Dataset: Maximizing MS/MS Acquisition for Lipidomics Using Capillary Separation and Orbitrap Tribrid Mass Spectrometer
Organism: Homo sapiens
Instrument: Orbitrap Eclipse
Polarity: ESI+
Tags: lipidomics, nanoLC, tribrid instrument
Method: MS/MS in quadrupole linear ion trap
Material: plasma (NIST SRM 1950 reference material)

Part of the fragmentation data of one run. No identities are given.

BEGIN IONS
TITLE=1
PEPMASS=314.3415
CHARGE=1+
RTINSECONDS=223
225.0641 100
91.0230 80
54.9361 76
92.0841 52
81.0571 49
148.9431 36
149.9560 28
99.0770 13
153.1060 5
78.9881 5
57.0090 4
END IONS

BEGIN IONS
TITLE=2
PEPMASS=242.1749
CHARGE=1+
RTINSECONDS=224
157.9660 100
216.0320 94
126.0880 52
160.0611 45
86.0090 44
114.0990 36
175.9270 26
88.0730 18
95.0830 12
214.0161 10
224.0590 9
234.0650 9
142.0831 7
99.9161 7
56.9510 7
98.0080 6
195.9640 6
78.9090 5
225.0510 5
111.9470 5
68.9681 5
55.9540 4
201.0821 4
111.0550 4
137.0570 4
154.0020 4
97.0630 4
109.0831 4
167.0960 4
END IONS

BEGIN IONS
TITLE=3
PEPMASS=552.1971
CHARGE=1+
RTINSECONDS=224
239.0130 100
241.1040 74
221.0770 71
223.0580 50
297.0840 49
225.0780 46
371.1570 42
300.9821 31
299.1150 30
149.0471 25
227.0300 23
222.0681 23
167.1420 22
225.9921 21
240.2760 21
369.2780 18
296.0670 16
239.9310 16
295.1370 15
370.1770 15
356.9900 11
150.0341 9
283.1260 9
72.9881 8
355.3371 8
300.0050 8
169.0480 7
151.0990 5
313.0460 4
445.1230 4
354.9610 4
284.9180 4
429.1951 4
END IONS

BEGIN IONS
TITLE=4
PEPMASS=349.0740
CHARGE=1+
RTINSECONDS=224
147.1071 100
229.0381 54
57.0431 26
148.9790 17
189.2360 11
160.9480 11
331.2210 6
118.9810 6
85.0610 6
296.2610 5
81.0730 5
293.1501 5
259.1071 5
88.8651 5
285.8801 4
121.0610 4
314.3100 4
290.9441 4
END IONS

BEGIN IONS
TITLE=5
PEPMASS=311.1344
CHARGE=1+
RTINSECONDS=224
239.0811 100
221.0040 71
225.0040 41
90.9071 16
72.9341 16
227.0301 7
56.9590 4
END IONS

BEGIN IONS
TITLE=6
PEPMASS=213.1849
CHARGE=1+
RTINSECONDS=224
69.0590 100
99.0760 44
57.0400 44
141.0720 38
126.1031 33
85.1170 32
111.0840 32
157.1330 31
153.0270 26
135.1430 24
139.0591 21
121.1241 21
95.0161 20
67.0050 19
107.0890 18
137.0430 18
92.9921 18
170.9780 18
177.1221 17
97.0880 16
195.2280 16
125.1401 16
113.0830 15
78.9991 13
81.0091 13
70.9070 11
122.9390 10
185.0391 10
129.1011 9
105.0501 9
149.0540 8
88.0950 8
155.0950 7
144.0530 7
72.8950 7
91.1180 6
END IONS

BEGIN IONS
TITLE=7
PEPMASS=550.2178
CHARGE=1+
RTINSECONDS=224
240.0710 100
239.0450 89
240.9370 79
222.1290 53
221.1450 43
372.0951 42
227.1161 40
223.1090 39
225.9960 39
297.1490 37
242.0960 37
301.0450 29
166.9070 27
298.9850 27
297.9860 25
371.0350 22
224.8750 22
148.9341 22
300.1441 22
369.0581 21
302.0331 19
227.9180 18
224.0160 18
356.1111 17
225.2680 17
295.9410 16
151.0570 16
295.0320 15
169.0181 15
370.0590 13
167.9320 11
281.9350 10
413.1111 9
72.9111 9
355.0210 9
88.9720 8
END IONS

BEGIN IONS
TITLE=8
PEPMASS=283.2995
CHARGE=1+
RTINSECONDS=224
142.0450 100
88.0930 36
54.9441 12
END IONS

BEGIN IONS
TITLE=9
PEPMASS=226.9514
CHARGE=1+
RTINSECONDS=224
54.9160 100
83.0831 47
73.0230 23
209.0941 11
123.1000 6
121.1311 6
69.0070 4
END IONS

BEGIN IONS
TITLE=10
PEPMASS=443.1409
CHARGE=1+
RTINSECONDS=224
203.1111 100
185.1391 26
139.1100 14
71.0730 12
57.0021 6
121.1140 5
END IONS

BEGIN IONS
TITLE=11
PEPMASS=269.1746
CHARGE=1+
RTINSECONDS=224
98.9240 100
54.9090 42
56.9370 26
69.0120 14
83.0150 11
71.0311 9
97.0740 8
123.0720 8
135.0730 8
111.0160 6
95.0270 6
85.0980 6
250.9550 5
223.1250 5
139.0461 4
213.0770 4
121.1140 4
149.0261 4
END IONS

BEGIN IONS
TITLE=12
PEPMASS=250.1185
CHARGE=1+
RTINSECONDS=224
101.1030 100
231.9921 97
80.9350 87
56.9680 83
90.9040 53
194.1170 48
226.8620 46
162.1540 42
124.1390 40
85.0121 40
166.0981 36
215.0391 33
58.9040 33
213.9480 32
105.0270 31
205.8650 30
118.9880 28
99.0290 27
128.9530 27
174.0980 27
79.0591 26
161.1250 25
228.9040 25
95.0670 24
126.9630 23
107.0130 21
180.0801 19
202.0070 17
167.9950 17
82.0680 16
145.9541 15
177.0910 14
159.8901 14
222.0160 14
209.1530 14
192.0161 14
END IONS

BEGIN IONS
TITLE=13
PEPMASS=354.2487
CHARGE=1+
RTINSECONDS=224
87.0470 100
58.9690 70
103.1270 36
101.0880 23
56.9841 22
325.9830 16
301.0941 15
308.0970 14
73.0041 13
120.9451 12
319.0650 12
270.0820 12
83.1020 12
98.9610 11
209.1120 11
334.1480 11
117.0170 10
88.1171 10
107.1050 9
182.1750 8
149.0530 8
84.9770 8
95.0101 8
240.9020 8
271.7631 8
70.9480 8
69.0380 7
109.0500 7
137.0140 7
218.8100 7
273.0710 7
295.0191 7
224.7660 6
282.9530 6
169.8740 6
124.9601 6
END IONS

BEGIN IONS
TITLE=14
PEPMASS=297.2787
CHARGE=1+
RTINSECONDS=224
227.0430 100
225.0540 36
56.9831 29
72.9400 27
91.0270 24
282.9120 20
225.9821 20
81.0761 17
229.0511 16
83.0550 13
70.9160 13
97.1100 12
68.9860 12
281.0161 12
279.3111 11
75.0631 11
111.1030 9
85.0651 9
94.9920 8
93.1170 8
122.9650 6
261.1400 6
227.9040 6
150.9551 5
267.1360 5
125.0240 5
157.0281 5
251.0670 5
73.9680 4
153.0170 4
END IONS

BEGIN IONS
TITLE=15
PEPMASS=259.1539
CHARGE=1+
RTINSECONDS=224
215.0640 100
158.9300 76
54.9071 43
185.0220 42
212.9771 42
166.8670 41
111.0220 40
129.1111 39
240.9200 36
141.9740 29
216.9351 25
56.9910 25
113.9980 23
99.0571 22
81.0780 19
121.0000 19
157.2020 18
69.0650 18
86.0130 17
149.0980 17
175.0491 17
218.1080 17
93.0860 14
124.9070 13
146.9860 13
127.9620 13
156.8710 11
229.9741 11
140.9230 11
84.0111 10
197.0891 10
130.0200 10
150.9470 10
135.0770 10
174.0101 9
71.0980 9
END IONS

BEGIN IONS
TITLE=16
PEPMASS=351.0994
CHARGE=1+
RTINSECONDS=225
101.0290 100
228.0530 76
80.9430 17
202.1431 17
231.0910 16
333.3320 14
294.7901 11
121.0941 10
263.1771 10
111.1300 10
249.1300 10
210.1451 9
59.0711 9
57.0490 8
147.0741 7
272.8820 7
305.3621 7
334.1410 7
308.7590 7
232.9350 6
248.8060 6
114.0491 6
151.1281 6
126.8360 6
176.8670 6
236.8811 6
271.2881 6
327.6590 6
242.9240 5
88.9370 5
304.9720 5
163.0830 5
129.0760 5
284.9460 5
197.1180 5
291.2271 5
END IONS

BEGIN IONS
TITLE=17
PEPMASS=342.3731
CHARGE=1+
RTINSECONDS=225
98.9980 100
100.0680 59
56.9140 49
85.0141 31
90.8910 20
71.1050 19
73.0311 18
177.1291 18
135.0380 14
92.0361 13
324.1300 11
164.9841 10
87.1060 10
139.0010 10
95.0341 9
150.0710 9
266.0840 9
147.0710 8
97.0700 8
73.9761 8
307.2211 8
201.9210 7
270.1390 7
197.0331 7
244.9980 7
208.9150 6
148.9740 6
67.9641 6
68.9930 6
131.0960 5
204.1751 5
330.0720 5
312.9940 5
230.1350 5
143.1500 5
102.8860 5
END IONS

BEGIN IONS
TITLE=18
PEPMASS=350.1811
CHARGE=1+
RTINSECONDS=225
171.1781 100
99.0490 89
147.0141 87
208.9930 79
148.1240 69
113.1010 59
57.0110 55
115.1480 52
135.0181 48
163.9820 47
229.8600 46
228.9670 41
248.1011 39
175.1080 37
230.2360 34
281.8251 34
83.0160 28
211.2660 27
71.0111 27
324.1521 26
54.9680 26
259.8241 26
272.0551 25
199.1900 25
228.2420 25
89.0430 25
207.8891 24
282.8390 22
151.0880 22
143.1550 22
130.9150 21
85.1080 21
339.2640 21
277.7410 21
111.0760 19
308.1900 19
END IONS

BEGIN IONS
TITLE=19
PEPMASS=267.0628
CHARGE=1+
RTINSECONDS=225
248.9830 100
56.9430 80
95.1170 79
123.1141 60
98.9680 56
109.0920 50
147.1471 48
84.9990 46
83.1031 43
81.0070 42
209.0770 36
149.0270 33
71.0180 31
231.1020 29
134.9881 29
125.1520 29
151.0810 27
104.9920 26
137.1520 25
161.1091 24
69.0570 24
213.1201 23
93.1020 23
221.0660 21
211.1550 20
119.1330 20
139.1590 20
54.9520 20
121.0160 20
106.9620 19
189.1200 19
145.0491 18
226.0370 18
133.1080 16
159.0180 15
45.0251 14
END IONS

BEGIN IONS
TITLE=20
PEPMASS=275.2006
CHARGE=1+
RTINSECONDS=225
57.0601 100
215.0570 100
257.0831 92
95.0570 71
123.0040 68
151.0810 65
163.1011 63
135.0710 61
156.9761 53
145.1151 51
97.0730 49
137.1180 48
109.0810 47
213.2730 45
133.0420 44
106.9640 39
151.9020 36
68.8970 35
105.0200 34
81.0070 34
86.1001 33
191.1281 31
118.9740 30
232.9560 30
219.1900 30
203.9381 27
120.9240 26
160.8311 26
182.9850 25
82.9571 25
158.8430 25
148.8960 24
174.9280 24
200.8760 24
99.9580 23
164.9581 22
END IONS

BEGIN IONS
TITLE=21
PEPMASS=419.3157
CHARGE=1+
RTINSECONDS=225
172.1150 100
170.8720 50
171.1770 46
148.9510 38
71.0090 36
85.0090 29
150.9940 22
56.9800 21
363.1450 11
150.0011 10
404.0311 9
226.9720 9
169.0551 9
123.0160 8
393.2840 7
403.3201 7
390.1040 7
385.1320 7
85.8941 7
202.9730 7
82.9500 6
189.0111 6
288.7390 6
379.3220 6
226.1440 6
271.2620 6
178.8750 5
128.9211 5
359.6630 5
285.0300 5
332.9080 5
376.2031 5
245.2820 5
257.9460 5
193.9250 4
120.0800 4
END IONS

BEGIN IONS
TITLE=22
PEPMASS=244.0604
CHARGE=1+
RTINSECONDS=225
83.1070 100
55.0251 83
73.0221 28
160.0010 27
215.9620 14
112.0490 10
226.2200 8
84.8860 8
129.9210 6
157.8560 5
161.9090 5
187.9370 4
131.9400 4
END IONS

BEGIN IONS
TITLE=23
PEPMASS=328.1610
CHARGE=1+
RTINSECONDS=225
99.0380 100
174.9600 10
END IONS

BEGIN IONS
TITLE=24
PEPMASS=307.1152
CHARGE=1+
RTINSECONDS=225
121.0160 100
213.1630 38
212.8240 22
90.9660 19
289.0991 16
148.9041 15
137.0291 13
104.9260 12
125.0871 12
163.1280 11
118.9671 11
112.9730 11
249.2000 10
99.0340 10
70.9880 10
135.0480 10
158.9360 9
82.9660 8
110.9910 8
229.1951 8
164.9210 7
85.0231 7
80.9970 7
290.2060 7
181.2060 7
140.9521 6
153.2001 6
73.1040 6
92.9800 6
54.9420 6
191.1851 5
187.2080 5
214.9040 5
56.9180 5
217.1140 5
195.1231 4
END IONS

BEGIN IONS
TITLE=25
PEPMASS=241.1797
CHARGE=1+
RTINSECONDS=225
56.9790 100
83.0770 94
69.0210 84
54.9240 78
96.9750 60
223.1800 58
185.0440 55
105.0550 51
196.9640 50
121.0960 47
111.0751 43
123.1320 39
199.2210 38
72.9701 37
93.0901 37
71.0101 34
213.1140 30
124.9730 28
139.0250 28
106.9830 27
180.9151 27
81.0000 24
99.0361 24
84.9680 24
156.9591 24
91.0890 22
167.0861 22
222.8390 21
159.1240 21
58.9790 20
155.0770 19
118.9720 19
195.1170 19
157.9610 18
141.0400 17
86.9550 16
END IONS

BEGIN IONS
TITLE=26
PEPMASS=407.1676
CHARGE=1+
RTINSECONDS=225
389.2150 100
271.0201 99
305.3401 73
186.8730 68
320.9210 67
252.7530 56
362.1200 52
139.9880 48
135.0250 48
326.0361 44
129.0580 43
179.1020 42
303.0540 41
225.1380 40
56.9471 39
199.0971 36
318.8290 36
286.8950 35
195.1810 34
334.7450 33
71.0191 32
208.9251 31
210.7840 30
149.0370 30
371.0720 30
301.2020 29
345.2820 28
300.6920 27
285.7380 27
229.2240 26
241.0671 25
261.0630 24
119.1570 23
182.8571 23
133.1140 23
397.6540 23
END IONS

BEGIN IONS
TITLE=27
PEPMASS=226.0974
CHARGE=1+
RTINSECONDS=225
54.9100 100
72.9541 20
209.1650 10
121.0520 5
56.9390 4
END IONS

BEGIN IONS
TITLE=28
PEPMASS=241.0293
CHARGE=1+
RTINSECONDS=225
157.9220 100
86.0640 77
215.8890 60
126.0031 58
175.8591 53
214.1651 38
160.0710 37
216.2021 36
114.1310 29
199.9421 20
56.9371 20
233.9821 18
83.1201 17
69.0981 16
95.0540 15
84.9950 13
96.9170 13
177.8720 13
109.1250 12
84.0480 12
70.9681 12
198.0570 11
185.9250 11
58.0570 11
123.1000 11
189.1600 10
88.0660 10
224.0700 10
197.1471 9
132.9170 9
99.9470 9
66.9001 8
208.8251 8
225.0080 8
107.1220 8
112.0361 7
END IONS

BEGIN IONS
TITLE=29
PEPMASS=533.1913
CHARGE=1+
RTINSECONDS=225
221.0560 100
240.0580 83
239.1040 78
225.0400 69
238.7750 55
225.9950 54
167.0300 50
299.1241 48
148.9440 35
221.9600 35
299.9610 24
168.0511 22
314.0610 21
300.3631 20
295.2590 19
227.0441 19
505.5981 19
360.0641 15
516.3070 13
227.9930 12
101.0210 11
405.4320 10
133.1530 10
211.2140 10
304.8130 10
445.2760 9
393.0381 9
100.0700 9
369.0450 9
416.6550 8
506.2120 8
380.8981 8
284.7210 8
114.9731 8
513.1450 8
118.0571 7
END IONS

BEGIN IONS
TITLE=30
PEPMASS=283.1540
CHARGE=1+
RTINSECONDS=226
142.1140 100
54.9631 12
END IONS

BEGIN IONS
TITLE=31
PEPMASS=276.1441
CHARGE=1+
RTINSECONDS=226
99.0350 100
222.0160 35
85.0970 29
107.0840 23
204.1640 22
69.0741 15
223.1830 15
71.9080 13
162.9891 12
233.1471 12
175.0090 11
234.9530 11
121.1160 10
185.1481 10
258.1180 10
145.8590 10
199.1641 10
147.1330 9
240.9531 9
149.0720 9
171.0340 9
55.0010 8
57.0591 8
92.9740 8
173.8530 7
96.9310 7
133.0550 6
257.7870 6
120.0900 6
202.2320 6
218.1010 6
200.0630 6
139.0360 6
96.0510 6
140.8340 6
229.2880 6
END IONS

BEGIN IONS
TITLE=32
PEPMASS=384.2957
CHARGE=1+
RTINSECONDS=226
59.0200 100
263.0800 57
243.1080 46
216.0620 39
111.1450 36
136.0840 35
242.1111 34
100.0821 33
227.1710 32
367.7130 32
307.2291 30
267.0020 28
112.9560 27
174.9531 26
366.4211 24
251.0440 24
342.0150 23
312.1580 22
331.0010 22
132.9211 22
276.9410 21
85.0631 21
309.9250 20
237.8570 19
372.2150 19
349.1840 19
83.0720 19
216.9761 19
233.2271 18
101.9381 18
348.0890 18
294.9731 18
218.0090 16
285.0960 16
327.7900 16
380.3080 16
END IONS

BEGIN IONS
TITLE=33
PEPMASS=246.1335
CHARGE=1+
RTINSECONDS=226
223.9440 100
229.0481 34
109.0940 28
177.2080 26
100.0230 25
219.1611 24
115.0251 24
116.1121 19
146.9730 19
95.1120 19
189.1211 17
121.1450 17
57.0591 17
149.0081 16
173.1470 16
71.0451 15
123.0150 15
158.9481 14
54.9221 12
201.1400 12
162.9550 11
119.0841 11
104.9790 11
135.0720 11
90.8720 10
97.1191 10
113.1480 10
106.9400 10
44.9950 10
81.0350 9
101.0970 8
58.9240 7
143.9220 7
168.1571 7
174.0590 7
187.2260 7
END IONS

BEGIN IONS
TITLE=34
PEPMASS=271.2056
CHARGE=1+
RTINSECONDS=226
142.0921 100
130.1400 58
56.9820 48
109.0641 41
70.9610 40
229.0451 38
54.9250 36
99.0641 29
123.0591 29
107.0631 28
135.0410 28
252.9950 25
94.9890 24
197.0531 21
243.0560 19
147.0470 18
83.1110 17
101.0410 17
148.9950 17
187.1020 17
158.8910 15
58.0380 15
103.0190 15
110.9630 14
69.0891 14
171.0931 12
118.9830 12
136.9511 11
195.0600 11
217.0001 11
145.0610 11
163.1621 11
133.1111 10
121.1071 10
129.0270 10
104.9861 10
END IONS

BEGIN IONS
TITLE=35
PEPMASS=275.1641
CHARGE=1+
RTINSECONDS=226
135.0930 100
257.1720 95
121.0780 62
89.0840 61
85.0270 51
106.9920 50
83.0891 46
109.0630 45
95.0810 43
202.9080 42
104.9800 42
215.1170 40
201.2441 40
137.0690 39
148.9761 38
118.9781 32
133.1661 32
81.0550 32
147.1710 31
139.0630 31
177.0170 29
55.0590 29
180.1120 28
123.1420 25
129.0910 25
163.0530 23
59.0010 22
191.1671 21
173.0360 20
219.0411 20
205.1431 19
182.9660 19
197.0441 19
86.0341 19
214.0551 18
176.1320 17
END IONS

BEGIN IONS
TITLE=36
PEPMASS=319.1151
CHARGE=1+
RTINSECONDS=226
99.0620 100
260.2641 25
231.0310 24
274.1290 24
112.9850 23
84.0280 22
56.9260 22
228.1160 20
205.2110 20
114.9321 20
122.9840 20
251.8100 18
91.0050 17
164.0650 16
237.7850 15
193.0730 15
139.0320 14
239.2251 14
234.8480 14
302.1400 13
44.9961 12
275.8540 12
89.0550 11
293.7001 11
160.8320 10
80.9501 10
150.1120 10
229.8310 10
209.1260 9
310.6871 9
197.0870 9
183.0790 9
136.9460 9
208.0921 8
225.9150 8
153.0150 8
END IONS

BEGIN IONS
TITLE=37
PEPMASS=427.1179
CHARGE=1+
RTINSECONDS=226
203.2231 100
139.0630 30
185.1261 28
71.0370 15
121.1271 12
57.0230 10
END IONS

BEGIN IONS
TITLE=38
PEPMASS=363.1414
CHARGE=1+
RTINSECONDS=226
220.8970 100
346.9601 97
263.0040 82
85.0990 78
164.8421 75
99.0110 70
275.0031 70
113.1251 64
137.0700 59
151.0881 56
58.9821 55
200.9461 55
347.3660 53
297.2240 50
56.9830 50
291.1131 50
187.9501 47
160.9911 41
303.2510 41
308.8180 40
329.1821 39
206.9281 38
148.9760 38
231.9950 38
91.0490 38
139.1331 36
319.2180 36
311.3190 35
312.1770 35
241.9440 35
321.3971 34
162.8710 33
125.0391 33
209.1811 32
269.1960 30
344.8181 30
END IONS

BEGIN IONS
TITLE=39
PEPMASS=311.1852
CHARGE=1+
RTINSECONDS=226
239.0190 100
221.0390 83
225.0730 41
91.0130 18
73.0010 17
56.9020 8
226.9620 6
71.0220 5
END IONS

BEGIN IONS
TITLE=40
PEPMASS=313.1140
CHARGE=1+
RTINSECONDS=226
91.0480 100
225.0390 76
92.0120 60
54.9561 56
149.0341 37
150.0200 29
81.0810 29
99.1100 5
END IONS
